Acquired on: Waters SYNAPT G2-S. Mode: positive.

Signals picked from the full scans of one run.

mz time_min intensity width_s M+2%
169.134 0.55 2.6e4 6 -
227.175 0.55 2.3e4 6 -
168.113 0.55 1.1e4 7 -
153.066 0.56 3.6e5 6 1
154.050 0.56 2.6e4 7 -
136.040 0.56 2.3e4 7 -
199.108 0.60 9.9e3 16 -
752.233 0.61 1.5e5 20 4
458.470 0.61 3.3e4 117 -
230.248 0.61 2.5e4 20 -
362.150 0.63 4.0e5 4 -
400.106 0.63 4.2e4 3 -
318.161 0.63 2.5e4 3 -
202.053 0.63 1.2e4 9 -
731.133 0.71 3.3e5 30 14
715.159 0.71 4.0e4 28 10
289.033 0.71 2.0e4 8 9
284.185 0.73 1.7e6 5 -
169.134 0.73 1.2e5 5 -
227.175 0.73 1.1e5 5 -
100.076 0.73 3.1e4 5 -
235.119 0.75 5.0e4 9 -
166.123 0.75 3.3e4 13 -
321.059 0.76 1.5e5 17 8
305.085 0.76 1.2e4 18 -
226.144 0.78 1.2e4 4 -
160.087 0.78 1.1e4 3 -
515.535 0.80 1.4e4 118 -
362.150 0.81 3.5e4 6 -
151.062 0.83 2.3e4 14 -
806.235 0.85 5.5e4 20 -
1097.233 0.87 1.0e4 40 34
314.232 0.92 3.0e4 16 -
302.232 0.93 9.9e3 16 -
312.215 0.99 1.7e4 22 -
270.170 0.99 1.1e4 6 -
300.216 1.00 1.1e4 11 -
114.067 1.02 2.6e5 16 -
174.091 1.02 3.8e4 7 -
310.200 1.08 2.0e5 9 -
288.216 1.08 2.6e4 9 -
166.072 1.10 9.6e4 7 -
264.037 1.13 1.1e4 7 -
350.085 1.17 1.1e5 9 8
180.088 1.17 4.2e4 10 -
137.046 1.17 1.9e4 10 -
312.129 1.17 1.0e4 10 -
271.971 1.19 2.7e4 13 16
309.047 1.19 2.6e4 10 9
181.072 1.20 4.2e4 20 -
488.985 1.20 1.3e4 10 26
240.003 1.20 1.2e4 18 -
157.072 1.20 1.0e4 21 -
286.200 1.22 3.9e5 11 2
255.977 1.22 4.6e4 14 -
472.990 1.22 1.4e4 10 24
274.993 1.22 9.8e3 12 -
336.069 1.25 9.0e4 15 8
309.120 1.25 3.2e4 13 10
271.164 1.25 1.7e4 13 -
347.075 1.25 1.0e4 14 -
220.119 1.27 1.8e5 16 1
341.029 1.27 5.7e4 13 13
319.045 1.27 1.2e4 15 -
325.055 1.29 1.5e4 14 11
245.956 1.29 1.4e4 7 -
330.226 1.32 6.0e4 10 -
166.072 1.34 5.1e4 7 -
286.139 1.34 1.1e4 9 -
751.229 1.36 2.2e5 12 10
150.091 1.36 3.7e4 10 -
302.195 1.36 3.3e4 9 -
358.257 1.36 1.8e4 10 -
272.185 1.36 1.4e4 12 -
177.055 1.36 1.2e4 18 -
792.218 1.36 1.2e4 7 -
138.055 1.39 1.3e5 11 -
182.067 1.39 2.7e4 16 -
282.132 1.39 2.7e4 27 -
284.184 1.39 2.5e4 10 -
342.226 1.39 2.0e4 8 -
164.107 1.39 1.3e4 9 -
236.113 1.39 1.3e4 9 -
147.076 1.39 9.7e3 28 -
257.149 1.40 7.2e4 7 -
332.242 1.40 7.0e4 12 3
175.071 1.40 6.8e4 9 4
173.092 1.40 5.1e4 10 -
260.185 1.40 2.7e4 9 -
328.210 1.40 2.1e4 14 -
295.104 1.42 2.5e4 17 9
124.076 1.42 1.9e4 14 -
296.148 1.42 1.1e4 19 -
279.131 1.42 1.0e4 12 -
202.917 1.42 9.8e3 8 -
283.104 1.56 3.6e4 7 9
267.130 1.56 1.6e4 9 -
321.060 1.56 1.5e4 6 14
732.134 1.57 7.2e4 36 -
715.157 1.57 1.8e4 38 11
